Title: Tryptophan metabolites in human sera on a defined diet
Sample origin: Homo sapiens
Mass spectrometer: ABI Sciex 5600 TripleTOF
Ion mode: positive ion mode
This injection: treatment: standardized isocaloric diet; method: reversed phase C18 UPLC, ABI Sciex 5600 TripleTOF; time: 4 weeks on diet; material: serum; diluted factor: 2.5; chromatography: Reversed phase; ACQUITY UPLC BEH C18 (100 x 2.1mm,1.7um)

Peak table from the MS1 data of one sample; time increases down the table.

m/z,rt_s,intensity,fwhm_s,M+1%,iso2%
155.157,1063,4.4e1,14,-,-
313.308,1065,4.7e2,14,-,-
487.409,1065,1.8e2,14,-,-
469.417,1065,1.5e2,18,-,-
421.375,1065,1.5e2,25,-,-
417.383,1065,1.3e2,14,-,-
326.416,1065,6.2e1,57,-,-
61.011,1067,5.2e1,30,-,-
56.015,1067,5.0e1,32,-,-
251.153,1067,4.9e1,23,-,-
88.118,1067,3.6e1,32,-,-
453.407,1070,1.1e2,18,-,-
381.391,1070,6.2e1,23,-,-
372.361,1072,1.2e2,55,-,-
354.377,1072,1.0e2,14,-,-
187.078,1072,7.7e1,60,-,-
242.309,1072,7.4e1,80,-,-
185.135,1072,7.2e1,28,-,-
408.797,1072,6.9e1,37,-,-
90.514,1072,5.1e1,23,-,-
109.092,1072,4.9e1,78,-,-
265.281,1074,3.2e2,18,-,-
467.424,1074,2.4e2,11,-,-
390.818,1074,2.1e2,57,-,-
319.231,1074,2.0e2,25,-,-
339.202,1074,1.7e2,23,-,-
327.237,1074,1.5e2,11,-,-
396.372,1074,1.5e2,21,-,-
342.316,1074,1.3e2,32,-,-
439.398,1074,1.0e2,14,-,-
279.123,1074,1.0e2,67,-,-
384.791,1074,6.4e1,18,-,-
256.254,1076,2.2e2,11,-,-
393.343,1076,1.4e2,16,-,-
422.810,1076,1.1e2,23,-,-
165.106,1076,1.0e2,133,-,-
247.267,1076,8.4e1,16,-,-
207.158,1076,7.9e1,14,-,-
239.263,1076,7.3e1,41,-,-
395.306,1076,6.4e1,18,-,-
137.144,1076,6.2e1,37,-,-
96.968,1076,4.6e1,37,-,-
287.268,1079,5.5e2,9,-,-
349.251,1079,1.9e2,9,-,-
448.438,1079,1.6e2,28,-,-
221.175,1079,1.5e2,14,-,-
235.194,1079,1.5e2,14,-,-
361.207,1079,1.4e2,12,-,-
469.442,1079,1.3e2,14,-,-
479.445,1079,7.1e1,12,-,-
429.367,1081,1.3e2,18,-,-
369.341,1081,1.1e2,18,-,-
54.036,1081,1.0e2,51,-,-
396.377,1081,5.8e1,16,-,-
157.098,1081,5.1e1,28,-,-
457.404,1083,3.7e2,23,37,-
449.412,1083,2.6e2,21,-,-
475.434,1083,2.1e2,9,-,-
493.446,1083,1.8e2,28,-,-
435.402,1083,1.5e2,25,-,-
476.436,1083,1.3e2,16,-,-
367.348,1083,1.1e2,18,-,-
277.246,1083,9.2e1,18,-,-
278.242,1083,5.9e1,16,-,-
214.202,1086,2.4e2,9,-,-
349.222,1086,8.9e1,32,-,-
445.382,1086,8.9e1,11,-,-
301.176,1086,8.2e1,16,-,-
213.170,1086,6.8e1,16,-,-
223.191,1086,6.5e1,23,-,-
427.298,1088,1.6e2,16,-,-
329.307,1088,8.5e1,16,-,-
497.478,1088,8.4e1,16,-,-
403.409,1088,6.2e1,16,-,-
353.339,1090,6.5e2,41,38,-
264.297,1090,4.2e2,18,-,-
256.291,1090,1.2e2,53,-,-
410.810,1090,1.1e2,21,-,-
401.811,1090,9.1e1,53,-,-
378.872,1090,7.1e1,53,-,-
169.101,1090,7.1e1,41,-,-
280.194,1090,6.5e1,11,-,-
224.196,1090,4.5e1,23,-,-
150.040,1090,3.3e1,30,-,-
352.331,1093,2.6e2,34,-,-
368.431,1093,1.5e2,62,-,-
496.476,1093,1.5e2,25,-,-
496.402,1093,7.5e1,21,-,-
353.841,1095,2.8e2,23,36,-
400.813,1095,2.3e2,37,36,-
391.880,1095,8.1e1,39,-,-
308.282,1095,7.5e1,18,-,-
406.387,1095,7.5e1,9,-,-
365.341,1095,7.4e1,18,-,-
384.339,1095,7.3e1,32,-,-
90.514,1095,4.1e1,28,-,-
299.291,1097,1.0e2,34,-,-
284.325,1097,9.5e1,21,-,-
429.363,1097,8.3e1,41,-,-
406.298,1097,6.2e1,14,-,-
350.292,1097,6.0e1,30,-,-
380.295,1099,1.7e2,37,52,-
381.294,1099,1.1e2,25,55,-
324.362,1102,2.8e2,21,31,-
393.341,1102,2.5e2,23,-,-
369.436,1102,6.8e1,16,-,-
270.308,1104,4.9e2,14,-,-
352.834,1104,1.5e2,28,-,-
139.124,1104,8.0e1,23,-,-
363.319,1104,7.6e1,23,-,-
355.152,1104,5.5e1,32,-,-
397.424,1104,5.3e1,34,-,-
81.076,1104,5.0e1,18,-,-
337.205,1106,3.7e2,21,21,60
339.328,1106,3.0e2,9,-,-
211.191,1106,2.7e2,9,-,-
393.245,1106,2.3e2,14,-,-
225.208,1106,2.3e2,9,-,-
193.178,1106,2.2e2,9,-,-
179.161,1106,2.1e2,11,-,-
197.173,1106,2.0e2,9,-,-
319.230,1106,1.9e2,14,-,-
465.402,1106,1.9e2,21,-,-
183.156,1106,1.8e2,9,-,-
199.189,1106,1.7e2,11,-,-
207.195,1106,1.7e2,14,-,-
139.160,1106,1.7e2,9,-,-
185.171,1106,1.7e2,11,-,-
125.143,1106,1.7e2,9,-,-
111.126,1106,1.5e2,9,-,-
171.155,1106,1.5e2,11,-,-
165.143,1106,1.5e2,9,-,-
496.467,1106,1.4e2,25,-,-
367.378,1106,1.3e2,55,-,-
97.109,1106,1.3e2,9,-,-
383.341,1106,1.2e2,32,-,-
169.138,1106,1.2e2,9,-,-
221.249,1106,1.0e2,11,-,-
143.120,1106,7.9e1,11,-,-
155.121,1106,7.5e1,23,-,-
239.227,1106,7.5e1,11,-,-
157.137,1106,7.3e1,16,-,-
189.182,1106,7.2e1,30,-,-
149.146,1106,7.1e1,11,-,-
129.102,1106,6.0e1,14,-,-
203.200,1106,5.5e1,23,-,-
386.386,1106,5.5e1,14,-,-
123.128,1106,4.7e1,14,-,-
322.299,1109,3.7e2,23,44,-
342.243,1109,2.0e2,37,60,-
315.289,1109,1.2e2,28,-,-
151.126,1109,9.6e1,25,-,-
236.263,1109,8.0e1,28,-,-
265.301,1109,7.2e1,23,-,-
135.129,1109,6.6e1,16,-,-
242.313,1109,6.6e1,18,-,-
229.165,1109,5.7e1,23,-,-
300.182,1111,6.7e1,18,-,-
280.266,1111,6.3e1,11,-,-
367.342,1113,8.6e1,16,-,-
221.138,1113,5.2e1,23,-,-
52.008,1113,4.8e1,32,-,-
97.073,1113,3.4e1,18,-,-
297.276,1116,1.6e2,18,-,-
282.311,1116,1.4e2,12,-,-
351.290,1116,1.3e2,14,-,-
487.418,1116,1.0e2,21,-,-
341.317,1118,6.2e1,18,-,-
366.414,1120,1.2e2,46,-,-
477.448,1120,1.1e2,25,-,-
421.382,1120,8.5e1,23,-,-
365.338,1120,7.7e1,16,-,-
315.292,1120,6.9e1,21,-,-
368.378,1120,6.2e1,28,-,-
408.296,1120,4.1e1,14,-,-
336.363,1122,1.8e2,28,-,-
433.413,1122,8.7e1,37,-,-
465.496,1122,3.7e1,14,-,-
451.429,1125,1.5e2,23,-,-
469.424,1125,1.2e2,16,-,-
225.209,1125,1.1e2,21,-,-
283.204,1127,7.8e1,30,-,-
406.384,1127,7.3e1,34,-,-
125.103,1127,6.5e1,14,-,-
194.136,1127,5.7e1,51,-,-
239.115,1127,5.1e1,46,-,-
327.111,1127,5.1e1,16,-,-
257.274,1127,4.8e1,46,-,-
102.099,1127,4.5e1,46,-,-
269.164,1127,3.9e1,21,-,-
495.462,1129,2.9e2,46,-,-
371.861,1129,2.6e2,25,45,-
378.368,1129,1.6e2,71,-,-
372.308,1129,1.4e2,16,-,-
395.373,1129,1.1e2,37,-,-
303.251,1129,1.0e2,16,-,-
416.322,1129,1.0e2,21,-,-
395.435,1129,1.0e2,34,-,-
262.177,1129,8.3e1,14,-,-
442.353,1129,7.9e1,14,-,-
